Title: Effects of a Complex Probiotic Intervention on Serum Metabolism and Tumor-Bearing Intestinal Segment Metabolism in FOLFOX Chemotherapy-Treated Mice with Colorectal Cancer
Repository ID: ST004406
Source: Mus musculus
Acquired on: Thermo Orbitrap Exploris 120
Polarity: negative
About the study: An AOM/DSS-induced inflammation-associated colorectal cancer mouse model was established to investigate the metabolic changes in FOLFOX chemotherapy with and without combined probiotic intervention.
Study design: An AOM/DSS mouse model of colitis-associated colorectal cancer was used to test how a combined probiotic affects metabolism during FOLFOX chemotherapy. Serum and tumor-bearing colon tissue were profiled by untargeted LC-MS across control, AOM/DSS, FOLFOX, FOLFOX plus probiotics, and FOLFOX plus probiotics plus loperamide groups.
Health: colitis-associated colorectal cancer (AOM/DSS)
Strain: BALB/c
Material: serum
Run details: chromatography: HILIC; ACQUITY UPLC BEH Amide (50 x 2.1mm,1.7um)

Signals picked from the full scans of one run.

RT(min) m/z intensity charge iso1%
1.91 664.378 1.4e6 - -
1.91 680.351 8.4e5 - -
1.91 565.360 7.7e5 - -
1.91 1109.712 5.7e5 - -
1.92 907.527 1.8e6 1 78
1.92 101.061 1.6e6 - -
1.92 1079.669 1.0e6 - -
1.92 253.216 5.9e5 - -
1.92 594.376 4.7e5 - -
1.93 221.640 1.6e6 - -
1.93 967.548 1.5e6 - -
1.93 897.542 1.4e6 - -
1.93 1123.688 6.5e5 - -
1.94 674.385 6.5e5 - -
1.94 496.246 3.7e5 - -
1.94 269.247 2.7e5 - -
1.94 88.040 2.5e5 - -
1.96 506.323 1.7e6 1 36
1.96 583.332 1.6e6 - -
1.96 452.277 1.6e6 - -
1.96 600.327 7.5e5 - -
1.96 219.175 4.7e5 - -
1.97 855.499 1.4e6 - -
1.97 98.730 1.3e6 - -
1.97 782.495 1.1e6 - -
1.97 660.347 1.1e6 - -
1.97 214.021 1.1e6 - -
1.97 566.346 1.0e6 - -
1.97 646.357 9.8e5 - -
1.97 564.329 7.3e5 - -
1.97 1054.660 5.7e5 - -
1.97 433.235 5.0e5 - -
1.97 245.093 2.5e5 - -
1.98 95.615 1.2e6 - -
1.98 103.035 5.8e5 - -
1.98 494.322 5.1e5 - -
1.98 298.069 3.8e5 - -
1.99 537.329 1.3e6 - -
1.99 256.235 1.3e6 - -
1.99 576.329 1.1e6 1 48
1.99 116.631 1.1e6 - -
1.99 303.232 7.4e5 - -
1.99 138.587 6.1e5 - -
1.99 812.534 4.0e5 - -
1.99 761.579 2.6e5 - -
1.99 211.108 2.4e5 - -
1.99 131.034 2.4e5 - -
1.99 241.216 2.0e5 - -
1.99 99.008 1.8e5 - -
2.00 652.321 1.6e6 - -
2.00 568.393 1.1e6 - -
2.00 831.500 7.8e5 1 75
2.00 1047.660 7.5e5 - -
2.00 904.564 5.1e5 - -
2.00 1071.658 3.7e5 - -
2.00 158.082 3.3e5 - -
2.00 133.050 2.7e5 - -
2.00 117.019 2.6e5 - -
2.01 1052.640 1.8e6 - -
2.01 494.360 1.5e6 - -
2.01 807.499 1.3e6 1 59
2.01 502.291 1.0e6 1 34
2.01 117.055 1.0e6 - -
2.01 119.034 9.1e5 - -
2.01 409.234 8.3e5 - -
2.01 280.235 7.8e5 1 32
2.01 528.285 7.0e5 - -
2.01 498.260 5.7e5 - -
2.01 559.326 5.0e5 - -
2.01 902.545 4.4e5 - -
2.01 151.061 4.3e5 - -
2.01 277.216 2.8e5 - -
2.01 186.088 2.6e5 - -
2.02 810.525 1.7e6 1 43
2.02 809.514 1.4e6 - -
2.02 267.072 1.4e6 - -
2.02 466.293 1.3e6 - -
2.02 109.040 4.0e5 - -
2.02 588.259 3.5e5 - -
2.02 604.232 2.8e5 - -
2.02 564.365 2.3e5 - -
2.02 227.201 2.2e5 - -
2.02 121.029 2.0e5 - -
2.02 538.351 1.9e5 - -
2.02 583.340 1.7e5 - -
2.02 125.899 1.6e5 - -
2.02 295.227 1.4e5 - -
2.02 234.975 1.0e5 - -
2.03 947.605 7.9e5 1 44
2.03 534.236 7.8e5 - -
2.03 570.340 5.4e5 - -
2.03 550.210 4.3e5 - -
2.03 325.088 4.0e5 - -
2.03 786.526 3.9e5 1 46
2.03 113.024 2.4e5 - -
2.03 923.502 1.5e5 - -
2.03 816.573 1.4e5 - -
2.04 929.560 8.9e5 - -
2.04 561.254 8.9e5 1 21
2.04 516.321 7.6e5 - -
2.04 171.027 7.4e5 - -
2.04 543.339 6.6e5 - -
2.04 510.235 5.8e5 - -
2.04 564.290 5.5e5 - -
2.04 617.272 4.4e5 - -
2.04 247.012 4.1e5 - -
2.04 529.288 3.5e5 - -
2.04 275.057 3.2e5 - -
2.04 598.370 3.1e5 - -
2.04 283.067 2.5e5 - -
2.04 247.062 1.5e5 - -
2.04 252.979 1.4e5 - -
2.04 114.056 1.1e5 - -
2.05 612.386 1.3e6 1 36
2.05 474.261 8.5e5 - -
2.05 537.254 7.3e5 - -
2.05 610.370 5.7e5 1 33
2.05 146.982 4.1e5 - -
2.05 464.313 4.1e5 - -
2.05 174.001 3.4e5 - -
2.05 632.354 3.2e5 1 40
2.05 450.261 3.0e5 - -
2.05 788.541 2.7e5 1 71
2.05 215.041 2.6e5 - -
2.05 162.956 2.2e5 - -
2.05 628.381 2.1e5 - -
2.05 140.010 2.1e5 - -
2.05 261.045 1.9e5 - -
2.05 183.015 1.9e5 - -
2.05 189.975 1.5e5 - -
2.05 313.050 1.4e5 - -
2.05 148.979 1.3e5 - -
2.05 791.589 1.0e5 - -
2.06 179.055 5.8e5 - -
2.06 270.974 5.2e5 - -
2.06 188.049 3.1e5 - -
2.06 288.985 3.1e5 - -
2.06 846.583 1.5e5 - -
2.06 92.927 1.3e5 - -
2.06 326.004 1.1e5 - -
2.08 307.033 1.7e6 1 11
2.08 115.020 9.4e5 - -
2.08 901.541 6.6e5 - -
2.08 71.013 6.4e5 - -
2.08 672.349 4.2e5 - -
2.08 114.024 2.6e5 - -
2.08 313.118 2.0e5 - -
2.08 397.072 1.9e5 - -
2.08 162.939 1.4e5 - -
2.08 279.039 1.4e5 - -
2.08 269.978 1.4e5 - -
2.08 903.550 1.2e5 - -
2.08 925.746 1.2e5 - -
2.08 162.982 1.2e5 - -
2.08 389.036 8.0e4 - -
2.08 264.020 7.8e4 - -
2.09 438.297 1.2e6 - -
2.09 144.066 1.2e6 - -
2.09 190.051 7.9e5 - -
2.09 195.810 6.8e5 - -
2.09 197.807 6.8e5 - -
2.09 291.056 6.4e5 - -
2.09 199.804 4.8e5 - -
2.09 277.023 4.6e5 1 20
2.09 145.050 3.9e5 - -
2.09 542.344 2.4e5 - -
2.09 642.339 2.3e5 - -
2.09 189.055 2.0e5 - -
2.09 297.206 1.8e5 - -
2.09 255.821 1.7e5 - -
2.09 269.087 1.1e5 - -
2.09 172.018 1.1e5 - -
2.10 377.195 4.7e5 - -
2.10 295.190 2.6e5 - -
2.10 121.943 1.2e5 - -
2.10 723.494 9.8e4 - -
2.11 618.339 9.1e5 1 27
2.11 417.118 7.6e5 - -
2.11 648.349 6.9e5 1 31
2.11 330.202 6.1e5 - -
2.11 877.541 3.9e5 1 47
2.11 119.946 3.5e5 - -
2.11 621.313 1.8e5 - -
2.11 480.113 1.6e5 - -
2.11 496.302 1.5e5 - -
2.11 279.997 1.2e5 - -
2.11 135.920 8.3e4 - -
2.11 75.008 7.2e4 - -
2.11 177.956 6.0e4 - -
2.12 187.049 9.7e5 - -
2.12 295.129 9.3e5 1 19
2.12 273.170 5.1e5 1 15
2.12 540.271 4.3e5 - -
2.12 407.279 2.9e5 1 20
2.12 467.299 1.4e5 - -
2.12 225.926 1.3e5 - -
2.12 683.098 1.2e5 - -
2.12 246.980 9.4e4 - -
2.12 871.688 9.3e4 1 45
2.12 230.996 8.2e4 - -
2.12 144.045 6.8e4 - -
2.12 240.035 6.0e4 - -
2.13 285.206 3.2e5 1 13
2.13 187.027 1.4e5 - -
2.13 227.128 1.0e5 - -
2.13 570.373 1.0e5 - -
2.13 817.577 7.3e4 - -
2.13 205.159 6.7e4 - -
2.13 299.258 5.1e4 - -
2.13 248.016 4.5e4 - -
2.13 255.086 4.0e4 - -
2.13 143.071 3.6e4 - -
2.14 249.078 7.5e5 1 7
2.14 628.381 7.1e5 1 39
2.14 601.346 2.7e5 - -
2.14 574.327 1.8e5 - -
2.14 248.081 1.8e5 - -
2.14 761.579 1.1e5 - -
2.14 142.050 7.8e4 - -
2.14 256.093 7.1e4 - -
2.14 135.894 6.5e4 - -
2.14 143.034 5.7e4 - -
2.14 85.029 5.5e4 - -
2.14 116.035 4.7e4 - -
2.14 138.019 4.7e4 - -
2.14 113.035 4.2e4 - -
2.14 222.968 4.0e4 - -
2.14 223.133 3.9e4 - -
2.14 195.932 3.6e4 - -
2.16 151.061 5.1e5 - -
2.16 134.894 5.1e5 - -
2.16 516.271 4.8e5 - -
2.16 111.019 4.0e5 - -
2.16 619.455 2.2e5 - -
2.16 222.076 1.8e5 - -
2.16 131.071 1.5e5 - -
2.16 281.175 1.1e5 - -
2.16 97.040 9.3e4 - -
2.16 94.980 7.6e4 - -
2.16 241.092 6.5e4 - -
2.16 83.025 5.3e4 - -
2.16 255.046 5.3e4 - -
2.16 171.014 5.0e4 - -
2.16 671.463 4.2e4 - -
2.16 840.573 4.2e4 - -
2.16 289.036 3.6e4 - -
2.16 352.211 3.4e4 - -
2.16 161.913 3.4e4 - -
2.16 171.138 3.3e4 - -
2.17 155.009 1.1e6 - -
2.17 296.072 4.9e5 1 9
2.17 239.986 4.7e5 - -
2.17 594.339 3.7e5 1 34
2.17 216.980 3.2e5 - -
2.17 269.054 1.8e5 - -
2.17 257.238 1.1e5 - -
2.17 186.087 9.0e4 - -
2.17 844.604 8.8e4 1 50
2.17 233.077 7.8e4 - -
2.17 163.840 7.1e4 - -
2.17 271.051 6.5e4 - -
2.17 182.988 4.8e4 - -
2.17 319.227 4.7e4 - -
2.17 172.030 4.7e4 - -
2.17 213.185 3.4e4 - -
2.17 228.204 3.3e4 - -
2.17 163.014 3.0e4 - -
2.17 227.043 2.8e4 - -
2.17 242.014 2.6e4 - -
2.18 141.016 1.6e6 1 5
2.18 445.076 4.7e5 1 27
2.18 508.072 1.7e5 - -
2.18 136.891 1.6e5 - -
2.18 311.185 1.1e5 - -
2.18 199.170 6.6e4 - -
2.18 228.027 4.4e4 - -
2.18 762.583 3.8e4 - -
2.18 115.076 2.7e4 - -
2.19 200.060 1.4e6 - -
2.19 283.190 8.1e5 1 20
2.19 104.043 6.2e5 - -
2.19 156.990 4.4e5 - -
2.19 215.053 2.6e5 - -
2.19 147.066 2.5e5 - -
2.19 600.350 2.5e5 - -
2.19 245.083 1.6e5 - -
2.19 241.118 1.5e5 - -
2.19 573.314 1.4e5 - -
2.19 105.044 1.2e5 - -
2.19 546.295 1.2e5 - -
2.19 165.837 8.0e4 - -
2.19 145.050 4.6e4 - -
2.19 167.061 4.6e4 - -
2.19 298.246 3.7e4 - -
2.19 237.185 3.5e4 - -
2.19 126.056 3.3e4 - -
2.19 206.020 3.2e4 - -
2.19 158.939 2.8e4 - -
2.19 311.167 2.8e4 - -
2.19 118.041 2.4e4 - -
2.20 189.040 8.9e5 - -
2.20 496.303 5.5e5 1 27
2.20 106.041 2.1e5 - -
2.20 287.057 1.7e5 - -
2.20 596.355 9.9e4 - -
2.20 231.067 8.1e4 - -
2.20 604.287 4.5e4 - -
2.20 245.894 4.3e4 - -
2.20 253.020 3.4e4 - -
2.20 147.962 3.3e4 - -
2.20 237.149 2.3e4 - -
2.22 246.991 7.0e5 - -
2.22 255.159 4.7e5 1 13
2.22 257.175 2.9e5 1 18
2.22 415.196 1.6e5 - -
2.22 277.110 1.6e5 - -
2.22 634.334 6.8e4 - -
2.22 157.011 6.0e4 - -
2.22 243.967 5.8e4 - -
2.22 183.015 2.7e4 - -
2.23 302.054 2.0e5 - -
2.23 556.324 1.4e5 - -
2.23 187.027 6.4e4 - -
2.23 142.975 6.0e4 - -
2.23 169.833 5.6e4 - -
2.23 232.997 4.6e4 - -
2.23 132.900 3.4e4 - -
2.23 187.062 2.5e4 - -
2.24 263.113 2.1e5 - -
2.24 243.898 1.2e5 - -
2.24 117.055 1.2e5 - -
2.24 165.076 9.1e4 - -
2.24 263.094 7.3e4 - -
2.24 173.025 7.2e4 - -
2.24 315.162 2.8e4 - -
2.24 248.132 2.6e4 - -
2.24 327.218 2.6e4 - -
2.24 218.876 2.2e4 - -
2.25 200.060 1.4e6 - -
2.25 215.072 4.3e5 - -
2.25 540.329 1.5e5 - -
2.25 284.124 1.4e5 - -
2.25 188.971 7.5e4 - -
2.25 564.329 5.2e4 1 36
2.25 171.946 5.0e4 - -
2.25 110.024 3.9e4 - -
2.25 207.050 3.9e4 - -
2.25 802.557 3.8e4 - -
2.25 225.185 3.6e4 - -
2.25 293.211 2.1e4 - -
2.26 242.077 6.4e5 1 11
2.26 202.987 2.1e5 1 15
2.26 127.001 1.8e5 - -
2.26 253.144 1.5e5 - -
2.26 153.030 1.2e5 - -
2.26 158.118 9.7e4 - -
2.26 299.076 9.3e4 - -
2.26 189.113 7.8e4 - -
2.26 288.083 7.5e4 - -
2.26 183.040 6.1e4 - -
2.26 187.009 5.4e4 - -
2.26 302.098 4.5e4 - -
2.26 278.054 3.7e4 - -
2.26 171.831 3.2e4 - -
2.26 265.043 3.0e4 - -
2.26 331.032 2.9e4 - -
2.26 133.106 2.6e4 - -
2.26 830.589 2.4e4 - -
2.26 569.363 2.3e4 - -
2.28 306.057 1.1e6 1 11
2.28 328.039 5.1e5 1 11
2.28 269.066 2.8e5 - -
2.28 344.013 1.2e5 - -
2.28 188.092 1.2e5 - -
2.28 301.020 1.1e5 - -
2.28 257.102 6.7e4 - -
2.28 610.334 5.0e4 - -
2.28 167.836 4.2e4 - -
2.28 320.098 4.0e4 - -
2.28 316.994 3.4e4 - -
2.28 130.014 3.0e4 - -
2.29 209.948 6.5e5 1 12
2.29 697.355 1.0e5 - -
2.29 192.855 6.2e4 - -
2.29 249.185 5.2e4 - -
2.29 399.165 3.6e4 - -
2.29 213.882 3.5e4 - -
2.29 212.834 2.2e4 - -
2.30 190.858 9.3e4 - -
2.30 217.877 4.6e4 - -
2.30 346.140 4.3e4 - -
2.30 393.263 2.9e4 - -
2.30 842.588 2.2e4 - -
2.31 109.040 2.5e5 - -
2.31 271.191 1.1e5 - -
2.31 357.213 1.1e5 - -
2.31 244.896 2.8e4 - -
2.33 307.154 9.9e4 - -
2.33 843.657 8.6e4 - -
2.33 263.164 5.4e4 - -
